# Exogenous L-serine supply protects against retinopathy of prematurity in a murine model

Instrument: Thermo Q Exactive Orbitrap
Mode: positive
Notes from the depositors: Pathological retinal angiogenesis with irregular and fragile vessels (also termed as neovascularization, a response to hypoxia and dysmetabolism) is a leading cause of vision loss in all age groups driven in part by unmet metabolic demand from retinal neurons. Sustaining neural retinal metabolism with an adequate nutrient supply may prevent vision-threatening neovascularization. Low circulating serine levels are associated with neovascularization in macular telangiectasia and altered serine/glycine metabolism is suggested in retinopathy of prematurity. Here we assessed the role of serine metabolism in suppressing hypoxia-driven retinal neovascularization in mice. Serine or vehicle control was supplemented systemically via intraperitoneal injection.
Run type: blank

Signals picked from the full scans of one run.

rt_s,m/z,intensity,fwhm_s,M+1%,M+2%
725,225.0973,1.4e4,33,-,-
725,78.3283,1.4e4,12,-,-
725,78.3576,1.4e4,17,-,-
725,133.9967,1.3e4,15,-,-
725,100.6473,1.3e4,15,-,-
725,905.8264,1.3e4,15,-,-
725,109.0285,1.2e4,19,-,-
725,253.1465,1.2e4,38,-,-
725,180.9031,1.2e4,19,-,-
725,86.1584,1.2e4,13,-,-
725,226.4568,1.1e4,13,-,-
725,67.3104,1.1e4,11,-,-
725,87.2674,1.1e4,9,-,-
725,91.2044,1.0e4,12,-,-
725,92.6580,8.2e3,9,-,-
725,252.1252,8.2e3,23,-,-
726,84.0306,5.0e4,12,-,-
726,79.0421,3.9e4,18,-,-
726,74.0718,2.9e4,79,-,-
726,171.0159,2.4e4,12,-,-
726,177.0240,1.8e4,11,-,-
726,462.1552,1.4e4,15,-,-
726,187.1542,1.3e4,11,-,-
726,356.2897,1.2e4,38,-,-
726,69.8939,1.2e4,13,-,-
726,202.1905,1.2e4,45,-,-
726,78.3273,1.1e4,16,-,-
726,87.7172,9.7e3,11,-,-
726,151.0111,9.1e3,88,-,-
726,82.9532,7.1e3,7,-,-
728,85.0288,2.9e4,10,-,-
728,84.6837,2.3e4,19,-,-
728,78.3587,2.3e4,8,-,-
728,69.8935,1.8e4,11,-,-
728,462.1629,1.7e4,13,-,-
728,69.8945,1.6e4,6,-,-
728,157.2614,1.4e4,8,-,-
728,279.5786,1.3e4,13,-,-
728,88.8572,1.3e4,15,-,-
728,133.9994,1.3e4,8,-,-
